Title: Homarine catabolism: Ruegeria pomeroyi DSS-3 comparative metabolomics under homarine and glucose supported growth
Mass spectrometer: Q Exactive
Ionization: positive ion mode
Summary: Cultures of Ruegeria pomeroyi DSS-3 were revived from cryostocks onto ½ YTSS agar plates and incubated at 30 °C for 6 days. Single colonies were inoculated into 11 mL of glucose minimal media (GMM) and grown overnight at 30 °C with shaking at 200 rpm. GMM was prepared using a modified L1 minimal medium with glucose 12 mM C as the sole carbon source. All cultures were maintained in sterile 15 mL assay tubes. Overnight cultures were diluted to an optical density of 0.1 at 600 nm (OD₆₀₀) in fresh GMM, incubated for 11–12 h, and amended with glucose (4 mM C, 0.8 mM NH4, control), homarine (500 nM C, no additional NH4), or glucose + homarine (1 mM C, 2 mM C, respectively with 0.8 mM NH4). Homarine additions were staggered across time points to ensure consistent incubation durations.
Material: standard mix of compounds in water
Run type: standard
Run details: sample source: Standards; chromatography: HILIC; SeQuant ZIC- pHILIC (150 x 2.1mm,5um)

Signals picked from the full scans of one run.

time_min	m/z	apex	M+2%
23.45	199.1805	1.6e4	-
23.47	124.0870	5.9e4	-
23.47	198.0010	5.6e4	-
23.47	259.0083	4.3e4	-
23.48	160.0124	1.9e4	-
23.48	230.0646	1.8e4	-
23.48	150.0662	1.8e4	-
23.48	166.0502	1.7e4	-
23.50	158.1176	2.2e4	-
23.50	304.2482	1.9e4	-
23.50	163.0294	1.8e4	-
23.50	108.0578	1.7e4	-
23.50	137.0710	1.6e4	-
23.51	166.0710	4.9e4	-
23.51	283.9539	2.2e4	-
23.51	139.0502	2.1e4	-
23.53	181.9389	4.9e4	-
23.53	135.1017	2.5e4	-
23.53	437.9251	2.3e4	-
23.53	270.0113	2.0e4	-
23.53	280.9836	1.7e4	-
23.53	165.0765	1.5e4	-
23.55	197.0165	5.8e4	-
23.55	259.0205	1.5e4	-
23.56	213.0772	1.7e4	-
23.56	82.0269	1.7e4	-
23.56	170.0924	1.5e4	-
23.58	212.9860	3.3e4	-
23.58	128.1071	2.0e4	-
23.58	104.9082	1.7e4	-
23.58	115.0756	1.7e4	-
23.58	199.1805	1.7e4	-
23.58	173.0810	1.6e4	-
23.58	222.1125	1.6e4	-
23.58	126.0776	1.5e4	-
23.59	60.0671	2.6e4	-
23.61	253.9649	4.4e4	-
23.61	153.0328	3.6e4	-
23.61	84.0814	2.0e4	-
23.61	142.0039	2.0e4	-
23.61	172.0717	1.8e4	-
23.63	222.9653	2.3e4	-
23.63	193.1336	2.0e4	-
23.63	183.9392	1.9e4	-
23.63	164.1072	1.6e4	-
23.64	114.0664	7.2e4	-
23.64	185.9405	1.7e4	-
23.64	123.0667	1.5e4	-
23.64	208.0393	1.5e4	-
23.64	188.1280	1.5e4	-
23.66	199.9495	2.6e4	-
23.66	60.0815	2.2e4	-
23.66	96.0812	2.2e4	-
23.66	414.9803	1.9e4	-
23.67	73.5325	3.1e4	-
23.67	60.0671	2.5e4	-
23.67	135.0666	1.9e4	-
23.67	157.0859	1.8e4	-
23.67	228.2322	1.8e4	-
23.67	99.0445	1.7e4	-
23.67	115.1232	1.6e4	-
23.67	327.9435	1.5e4	-
23.67	183.1016	1.5e4	-
23.69	149.0597	1.8e4	-
23.70	190.9565	2.9e4	-
23.70	202.0672	2.2e4	-
23.70	137.0710	1.8e4	-
23.70	127.0750	1.7e4	-
23.70	144.0518	1.5e4	-
23.70	234.1334	1.5e4	-
23.72	314.0013	3.3e4	-
23.72	196.0169	2.5e4	-
23.72	112.0559	2.0e4	-
23.72	82.0270	2.0e4	-
23.72	71.0611	1.7e4	-
23.72	172.1161	1.6e4	-
23.72	185.0781	1.6e4	-
23.73	174.1125	2.6e4	-
23.73	233.9675	2.4e4	-
23.73	103.5516	1.6e4	-
23.75	256.9836	2.0e4	-
23.75	107.0859	1.8e4	-
23.75	240.1424	1.8e4	-
23.77	102.0342	8.1e4	-
23.77	325.9602	2.5e4	-
23.77	127.0503	2.3e4	-
23.77	232.9837	2.1e4	-
23.77	99.0408	2.0e4	-
23.77	222.0241	1.9e4	-
23.77	260.9973	1.9e4	-
23.77	154.0442	1.5e4	-
23.78	92.0374	3.3e4	-
23.80	126.0663	1.1e5	-
23.80	154.9902	8.4e4	-
23.80	144.1019	2.6e4	-
23.80	146.0298	2.0e4	-
23.81	127.0753	2.2e4	-
23.81	259.0205	1.5e4	-
23.83	243.0312	2.5e4	-
23.83	128.1071	1.8e4	-
23.83	186.0543	1.6e4	-
23.84	60.0672	2.6e4	-
23.84	271.0080	2.1e4	-
23.84	178.1227	1.9e4	-
23.84	120.0907	1.8e4	-
23.84	86.0970	1.5e4	-
23.86	224.0549	2.3e4	-
23.86	145.9344	1.8e4	-
23.86	150.0913	1.5e4	-
23.88	172.9584	2.3e4	-
23.88	166.0501	1.8e4	-
23.88	141.0138	1.7e4	-
23.88	61.0615	1.5e4	-
23.89	233.9803	2.5e4	-
23.89	136.0455	1.7e4	-
23.91	165.0706	1.5e5	-
23.91	142.0974	1.2e5	-
23.91	120.0447	2.4e4	-
23.91	172.0967	2.1e4	-
23.91	101.0281	1.9e4	-
23.91	202.9218	1.9e4	-
23.91	144.0429	1.9e4	-
23.91	216.0113	1.9e4	-
23.92	184.0751	1.5e5	-
23.92	239.9642	3.8e4	-
23.92	127.0616	3.3e4	-
23.92	61.0512	2.4e4	-
23.92	325.9602	2.2e4	-
23.92	239.0274	2.0e4	-
23.92	107.0859	1.9e4	-
23.92	88.0592	1.8e4	-
23.92	144.1383	1.6e4	-
23.94	311.9661	2.0e4	-
23.94	199.1694	1.9e4	-
23.94	123.9493	1.8e4	-
23.94	158.0812	1.8e4	-
23.94	244.1906	1.7e4	-
23.96	104.0495	2.7e4	-
23.96	135.0666	2.3e4	-
23.96	230.0645	2.1e4	-
23.96	75.0576	2.0e4	-
23.96	99.0671	1.5e4	-
23.97	84.0562	1.7e5	-
23.97	226.1801	2.4e4	-
23.97	123.1170	2.4e4	-
23.97	122.0602	2.2e4	-
23.97	146.0811	2.2e4	-
23.97	108.0578	1.6e4	-
23.97	228.2321	1.6e4	-
23.97	112.0954	1.5e4	-
23.99	95.0443	6.2e4	-
23.99	184.0374	3.0e4	-
23.99	60.0674	2.9e4	-
23.99	119.0453	1.8e4	-
23.99	190.0498	1.6e4	-
24.00	200.0880	1.5e5	-
24.00	198.0550	1.2e5	-
24.00	102.0666	7.4e4	-
24.00	222.0573	6.6e4	-
24.00	94.5458	4.8e4	-
24.00	179.0104	3.1e4	-
24.00	155.0814	2.2e4	-
24.00	147.0764	2.0e4	-
24.00	172.1082	1.7e4	-
24.02	181.0477	5.5e4	-
24.02	244.9347	2.1e4	-
24.02	202.0856	2.0e4	-
24.02	127.0748	2.0e4	-
24.02	196.0168	1.7e4	-
24.03	105.0744	2.8e4	-
24.03	222.9525	2.5e4	-
24.03	150.0662	2.1e4	-
24.03	114.0746	1.9e4	-
24.03	109.0652	1.6e4	-
24.05	201.0390	5.5e4	-
24.05	143.0108	5.0e4	-
24.05	238.0349	4.5e4	-
24.05	94.5460	4.2e4	-
24.05	185.0233	3.7e4	-
24.05	195.0653	3.2e4	-
24.05	171.0435	2.4e4	-
24.05	183.1017	2.0e4	-
24.05	186.0543	2.0e4	-
24.05	112.0397	1.9e4	-
24.05	188.1281	1.8e4	-
24.05	169.1448	1.5e4	-
24.05	74.0437	1.4e4	-
24.06	195.9744	9.0e4	-
24.06	150.0267	2.9e4	-
24.06	230.0845	2.6e4	-
24.06	96.0241	1.6e4	-
24.06	173.0807	1.6e4	-
24.06	245.0201	1.5e4	-
24.08	119.0398	1.6e5	-
24.08	200.0423	3.9e4	-
24.08	157.9794	3.0e4	-
24.08	252.0454	2.1e4	-
24.08	462.1459	1.9e4	-
24.08	122.9700	1.8e4	-
24.08	149.0598	1.7e4	-
